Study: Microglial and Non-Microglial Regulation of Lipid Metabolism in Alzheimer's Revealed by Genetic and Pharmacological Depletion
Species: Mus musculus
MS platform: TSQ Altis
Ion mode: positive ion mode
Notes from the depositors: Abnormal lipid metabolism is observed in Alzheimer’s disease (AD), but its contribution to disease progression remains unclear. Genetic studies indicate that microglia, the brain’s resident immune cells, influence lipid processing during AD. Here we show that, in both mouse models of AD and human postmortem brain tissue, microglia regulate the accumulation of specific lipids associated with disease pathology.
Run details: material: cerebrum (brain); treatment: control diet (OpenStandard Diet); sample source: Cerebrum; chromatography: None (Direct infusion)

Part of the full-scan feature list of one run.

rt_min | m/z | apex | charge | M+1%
6.61 | 897.1 | 2.3e5 | - | -
6.61 | 926.1 | 2.3e5 | - | -
6.61 | 921.2 | 2.3e5 | - | -
6.61 | 641.7 | 1.6e5 | - | -
6.61 | 607.7 | 1.5e5 | - | -
6.63 | 954.7 | 2.4e5 | - | -
6.63 | 659.4 | 2.3e5 | - | -
6.63 | 622.0 | 2.1e5 | - | -
6.63 | 656.2 | 2.0e5 | - | -
6.64 | 984.3 | 2.2e5 | - | -
6.64 | 992.2 | 2.2e5 | - | -
6.64 | 620.5 | 2.1e5 | - | -
6.64 | 616.3 | 1.9e5 | - | -
6.64 | 685.1 | 1.7e5 | - | -
6.65 | 690.6 | 2.3e5 | - | -
6.65 | 963.4 | 2.2e5 | - | -
6.65 | 958.4 | 2.1e5 | - | -
6.65 | 715.9 | 2.1e5 | - | -
6.65 | 718.7 | 2.0e5 | - | -
6.67 | 675.8 | 2.4e5 | - | -
6.67 | 612.6 | 1.6e5 | - | -
6.67 | 608.4 | 1.5e5 | - | -
6.68 | 976.9 | 2.3e5 | - | -
6.68 | 950.0 | 2.1e5 | - | -
6.68 | 919.2 | 2.0e5 | - | -
6.68 | 689.1 | 1.9e5 | - | -
6.72 | 947.5 | 2.3e5 | - | -
6.72 | 966.8 | 2.2e5 | - | -
6.72 | 640.4 | 1.8e5 | - | -
6.72 | 658.9 | 1.6e5 | - | -
6.73 | 744.1 | 2.4e5 | - | -
6.73 | 904.5 | 2.4e5 | - | -
6.73 | 624.9 | 2.1e5 | - | -
6.73 | 997.8 | 1.8e5 | - | -
6.75 | 633.0 | 2.4e5 | - | -
6.75 | 861.3 | 2.3e5 | - | -
6.75 | 602.8 | 2.0e5 | - | -
6.76 | 944.7 | 1.9e5 | - | -
6.76 | 934.1 | 1.8e5 | - | -
6.77 | 964.2 | 2.3e5 | - | -
